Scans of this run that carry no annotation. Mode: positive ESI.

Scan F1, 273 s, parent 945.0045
169.0876 47
171.1096 46
186.0749 49
286.1816 54
362.1649 44
387.2172 43
445.1812 40
449.7363 66
526.3181 40
556.2591 39
581.2803 56
645.3260 44
696.4266 42
697.2042 100
761.1461 49
788.7128 53
807.6835 43
814.2975 38
816.3433 45
823.6836 50
860.9774 67
944.9943 69

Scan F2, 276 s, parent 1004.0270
132.9876 43
168.0721 35
237.0910 34
589.2823 25
594.3126 28
604.8093 30
616.2571 21
694.1963 25
703.4188 27
733.6600 22
756.3876 37
829.5371 43
831.1888 27
872.0673 27
881.7797 28
891.3260 31
904.6371 21
907.6625 20
943.9960 100
944.9924 45
946.0009 20
1001.7993 33

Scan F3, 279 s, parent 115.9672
110.9724 69
112.5673 65
115.9668 100

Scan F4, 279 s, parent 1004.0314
199.1065 29
213.1627 37
243.1291 32
325.1587 34
348.1792 39
599.3643 41
732.2806 46
811.7552 34
821.2294 28
847.8593 30
873.3607 31
880.0903 40
882.5599 30
899.1206 53
914.1075 26
928.2539 27
942.8206 26
943.9864 100
944.9597 33
944.9963 43
945.0453 25
945.9520 37

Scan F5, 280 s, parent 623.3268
124.0854 75
133.0817 100
136.0739 60
146.0881 57
168.1057 57
177.1100 71
187.1487 89
189.0731 56
215.1403 61
223.0733 65
245.0787 53
338.1845 53
352.1230 85
427.2257 57
442.0583 58
498.3375 57
503.5625 74
522.8629 68
540.1369 78
579.1087 53
588.6014 53
623.3174 73

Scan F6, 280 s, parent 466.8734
76.0381 62
227.0742 54
243.1725 53
246.1579 58
253.8705 75
276.8839 54
322.8517 55
329.7938 58
337.8442 57
341.8763 58
343.8257 69
349.3611 54
350.9093 68
352.8776 58
360.3832 53
368.8996 56
370.8880 100
372.9011 53
412.2865 60
415.8300 55
418.7083 66
436.8392 55

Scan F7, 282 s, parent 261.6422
106.9630 32
124.9738 15
128.9902 14
133.9791 31
134.9734 15
144.0006 19
155.9778 15
163.9718 21
164.9723 16
178.9981 18
184.9797 15
198.9548 14
200.9283 39
202.9440 17
205.1273 16
205.1472 19
206.9842 16
212.9351 15
218.9385 25
226.9284 21
231.9354 17
236.9507 100

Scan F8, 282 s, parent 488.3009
110.0707 17
165.0644 17
166.0913 21
189.0457 19
219.1109 21
227.1102 16
229.1000 19
249.1080 21
284.1369 17
315.8525 16
330.8808 22
348.9075 18
370.8785 16
374.8830 17
388.8559 17
390.3565 18
408.8932 17
410.3411 20
413.2948 16
471.2422 17
471.2810 17
488.2970 100

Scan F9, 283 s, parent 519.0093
120.0746 71
124.0765 66
149.0764 76
209.1286 80
232.1253 62
282.9941 58
331.0708 63
401.3802 58
404.8325 60
417.9186 60
423.4906 69
432.8137 65
436.2279 60
449.8587 61
451.5191 74
459.8970 78
464.0206 76
480.4718 72
489.4828 58
498.4957 100
498.9997 71
507.5127 97

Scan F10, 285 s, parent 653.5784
102.0700 51
103.0597 53
125.0850 56
129.1010 49
133.0852 100
166.0887 49
192.1008 58
227.1791 53
254.1523 57
262.1273 52
300.8369 53
311.1694 74
315.1526 56
338.9059 61
417.2069 53
424.1133 57
436.3485 71
537.7898 51
546.2736 51
550.9349 64
626.3520 58
645.8317 61

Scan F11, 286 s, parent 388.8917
130.0480 32
149.0265 32
170.9951 40
186.9283 34
222.0371 34
251.9102 37
260.9301 44
261.2098 40
283.9524 48
292.8750 34
293.8840 36
294.9016 38
297.3537 37
303.3690 34
309.8753 39
313.9137 33
332.8512 100
335.8499 35
336.8828 34
344.8783 37
373.1663 37
373.9587 38

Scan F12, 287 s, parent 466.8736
110.0709 48
117.0409 56
120.0812 44
138.0333 55
187.0888 46
188.1029 53
235.7965 47
240.1159 47
337.2555 44
341.2437 44
341.8911 51
345.1666 44
357.7697 47
367.3722 53
370.8914 45
381.8589 54
388.8940 65
389.0914 63
390.8896 100
410.8411 50
436.1157 56
443.1721 51

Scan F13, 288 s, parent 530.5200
133.0868 51
144.0767 46
159.0877 48
177.1145 46
188.1073 100
197.1316 46
221.1098 46
265.1455 53
309.1680 47
318.1664 52
357.1677 53
394.8519 46
397.8394 47
440.8165 49
442.9919 47
463.9734 51
473.0065 65
490.8134 53
494.5727 50
502.3083 51
510.0005 46
511.2328 51

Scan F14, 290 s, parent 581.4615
102.0700 41
110.0727 34
124.0811 100
133.0869 32
137.0634 36
146.0921 34
168.1123 40
177.1110 40
215.1169 36
221.1395 55
222.1409 31
244.8046 42
247.8594 36
250.8166 38
329.6637 35
348.0864 37
374.9677 30
443.9140 34
459.3424 38
530.8891 35
530.9212 31
568.2121 31

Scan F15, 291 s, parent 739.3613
113.0619 24
114.0651 28
166.0913 27
200.0614 26
210.1256 27
217.0823 45
245.0781 100
245.1129 24
292.9091 25
299.1857 26
314.9194 31
315.9303 27
344.1486 32
345.1500 31
359.1940 24
370.8018 26
401.1665 41
408.2192 25
447.1738 25
473.2445 30
568.4446 29
653.5575 25

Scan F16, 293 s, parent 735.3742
118.0875 27
133.0863 33
155.0942 30
166.0913 34
171.1018 31
217.0833 35
221.1572 32
245.0748 100
262.1306 32
265.1357 34
318.1984 32
337.1860 34
373.1855 30
424.2035 28
450.2598 28
494.3293 37
531.3019 28
532.8260 38
566.7709 28
571.4188 29
581.7650 29
613.2569 28

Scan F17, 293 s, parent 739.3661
102.0720 22
117.0969 18
135.0589 25
136.0762 23
146.0953 20
166.0887 22
181.0596 18
193.7788 20
199.1303 18
217.0849 37
237.1492 19
245.0802 100
309.8402 20
425.4218 19
427.2381 19
488.8137 21
510.7964 18
582.8840 21
599.3350 18
627.2389 19
648.8546 19
737.4124 18

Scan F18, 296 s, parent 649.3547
102.0680 51
130.0344 47
133.0850 56
146.0929 47
177.1133 100
193.1228 51
238.0726 53
245.1335 67
254.1592 46
263.1465 49
285.1442 46
315.1596 49
373.9433 57
466.8371 46
512.5521 46
534.7894 47
540.7939 44
550.2811 46
556.8835 44
564.8063 49
587.7808 47
645.9025 54

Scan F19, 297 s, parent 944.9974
136.0757 81
137.0786 36
171.0732 36
253.1196 40
284.1402 40
382.1584 36
395.1169 38
543.2681 32
609.2173 42
630.2780 31
656.8738 33
671.7905 36
708.1190 36
715.1323 34
734.2045 32
756.6832 45
762.1621 37
776.9247 34
823.8149 32
910.4527 40
944.9901 100
945.0063 74

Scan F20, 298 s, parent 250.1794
118.9433 31
132.9119 39
162.9413 35
167.9199 32
168.9194 31
173.9301 42
176.9775 34
178.1232 41
178.9102 50
180.9311 47
184.9093 53
191.9409 100
195.9096 37
198.9352 37
200.9434 88
203.9176 38
203.9391 49
207.9502 41
208.9358 52
212.9478 40
229.9171 54
234.9403 56

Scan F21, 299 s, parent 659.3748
144.0840 36
158.0851 26
168.1366 29
175.1054 28
185.1665 29
188.1029 25
210.1169 35
229.1547 100
230.1521 25
231.1722 28
315.1685 28
364.2206 24
455.2737 26
467.0694 29
478.2626 30
488.7477 29
489.7734 33
507.7782 25
531.2881 25
532.1509 31
588.7559 25
592.3541 29

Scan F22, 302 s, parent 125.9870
97.9582 100
110.9766 65
116.9333 70

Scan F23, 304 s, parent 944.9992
184.1091 38
195.0942 47
201.0742 49
201.1250 33
217.1152 45
298.1401 53
371.1928 63
495.1261 36
498.7729 65
534.2556 57
557.2969 51
721.6774 76
742.8580 35
763.1954 43
774.6741 60
775.6882 45
814.6893 41
829.6517 53
850.0337 56
867.5711 37
893.4543 36
944.9989 100

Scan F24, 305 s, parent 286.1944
120.9967 53
135.0822 100
136.0901 48
136.9295 46
137.0973 47
154.9727 48
173.1253 51
180.9043 49
196.9248 53
198.9492 63
212.9228 55
215.1042 64
216.9297 51
216.9774 50
230.1336 80
231.9312 66
233.9025 61
242.1742 47
249.9034 57
256.1525 47
279.9057 49
280.9370 47

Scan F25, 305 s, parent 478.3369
131.0850 34
175.1027 36
233.0662 30
271.1254 35
290.9063 39
298.2570 32
316.2864 100
322.8910 32
337.8588 46
366.8803 35
368.3188 30
368.8805 36
370.8785 29
381.0542 35
384.2192 53
391.1236 30
396.8278 35
422.2178 36
453.7928 33
475.3293 29
476.3148 34
476.8026 35

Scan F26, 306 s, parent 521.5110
155.1066 50
177.1152 68
211.0815 51
319.1433 50
356.8593 64
382.8706 57
390.8403 70
395.4832 51
396.8634 51
402.1939 76
404.4882 51
433.8784 61
434.0152 58
442.4929 77
442.9911 56
451.4974 57
451.5317 53
463.2303 56
479.8220 53
480.4842 80
498.4998 100
499.4888 53

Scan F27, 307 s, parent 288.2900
106.0859 56
120.1005 66
124.0100 49
134.9433 52
135.0856 62
136.0089 46
185.9038 46
185.9337 56
188.9199 53
202.9355 56
210.9283 48
210.9572 49
214.2487 100
221.9392 48
230.9291 75
233.9329 50
240.8968 48
243.9086 48
246.9078 55
246.9453 68
247.9221 45
288.2889 62

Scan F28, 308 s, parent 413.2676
140.9196 40
191.0678 32
272.8957 30
292.9038 51
300.9128 30
305.9117 34
313.2018 31
315.1384 31
316.8512 33
318.8530 47
334.8641 100
337.0399 38
340.8725 33
350.8749 92
352.8782 58
353.8692 34
359.2605 31
364.8745 37
368.1431 34
370.8831 59
372.8959 39
380.8289 35

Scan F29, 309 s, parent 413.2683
157.0658 34
189.0238 30
226.0227 42
244.8668 34
274.9037 54
297.8962 34
306.9045 31
314.3475 35
315.8508 36
316.8503 63
325.3956 30
334.8730 34
341.8837 34
343.3941 36
350.8859 51
352.8705 54
357.8676 40
358.8848 41
360.3680 36
368.8903 68
370.8833 100
391.3441 32

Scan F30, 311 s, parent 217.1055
101.9474 40
115.0535 42
116.9324 54
122.9507 41
134.9446 100
135.9415 47
140.9148 49
143.9503 47
155.9181 44
156.9625 50
158.9702 53
159.9322 45
163.9769 44
168.9712 39
172.8949 42
173.9314 48
174.8974 40
174.9737 42
187.1242 47
191.9381 57
196.9081 42
199.9948 39

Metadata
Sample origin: Homo sapiens
Mass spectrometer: maXis
Preparation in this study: Mucus samples analysed by UPLC-MS/MS on a maXis QTOF instrument.
Sample: material: sinus mucus
Dataset: CF sinusitis samples
Tags: cystic fibrosis, sinusitis, sputum
Accession: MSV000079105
